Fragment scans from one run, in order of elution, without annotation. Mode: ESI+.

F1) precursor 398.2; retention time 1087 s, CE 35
m/z|Relative intensity %
163.0|9
183.1|5
201.0|6
219.1|15
231.0|4
249.0|15
259.0|26
277.0|10
294.9|100
312.8|10
377.2|11
377.9|5
379.4|4
380.4|9
385.7|6
386.5|5
388.8|5

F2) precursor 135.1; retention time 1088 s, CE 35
m/z|Relative intensity %
88.9|100
107.1|5
117.1|13

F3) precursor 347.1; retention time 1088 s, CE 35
m/z|Relative intensity %
185.1|8
203.1|11
285.2|21
301.2|100
329.1|15

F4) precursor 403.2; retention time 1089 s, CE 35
m/z|Relative intensity %
121.1|6
139.1|9
183.1|12
205.3|6
223.1|34
241.1|100
242.3|6
333.2|21
335.3|5
385.2|74
386.3|12

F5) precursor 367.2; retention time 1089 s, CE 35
m/z|Relative intensity %
119.1|7
231.0|11
248.9|38
281.2|10
305.2|8
307.0|5
323.2|7
331.2|9
335.2|5
349.0|100
350.2|4
357.7|9

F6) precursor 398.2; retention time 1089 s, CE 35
m/z|Relative intensity %
163.1|5
249.0|4
258.9|23
277.0|7
294.9|100
313.0|18
377.6|4
380.2|4

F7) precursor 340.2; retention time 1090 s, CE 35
m/z|Relative intensity %
249.0|100
304.7|21
322.7|22

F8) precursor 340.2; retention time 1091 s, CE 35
m/z|Relative intensity %
248.9|100
304.2|8
304.8|14
322.7|18

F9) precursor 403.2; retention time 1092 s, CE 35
m/z|Relative intensity %
121.1|6
139.1|9
183.0|12
205.2|6
223.2|37
241.1|100
333.2|29
335.1|9
385.3|74

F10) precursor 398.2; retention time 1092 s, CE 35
m/z|Relative intensity %
249.1|4
259.0|25
277.0|6
294.9|100
312.9|18
366.2|10
380.4|4

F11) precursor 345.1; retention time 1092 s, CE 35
m/z|Relative intensity %
127.1|4
185.2|8
227.2|31
229.2|18
241.1|36
245.2|10
259.3|17
271.2|68
283.3|6
289.1|35
301.2|100
327.2|10

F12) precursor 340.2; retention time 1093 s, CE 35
m/z|Relative intensity %
248.9|100
304.6|26
322.8|20

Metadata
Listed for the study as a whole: Medicago truncatula, blank sample
Instrument: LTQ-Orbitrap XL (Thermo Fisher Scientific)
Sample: tissue: shoot; treatment: 15N-labeled; cultivar: Jemalong A17; organism: Medicago truncatula
Dataset: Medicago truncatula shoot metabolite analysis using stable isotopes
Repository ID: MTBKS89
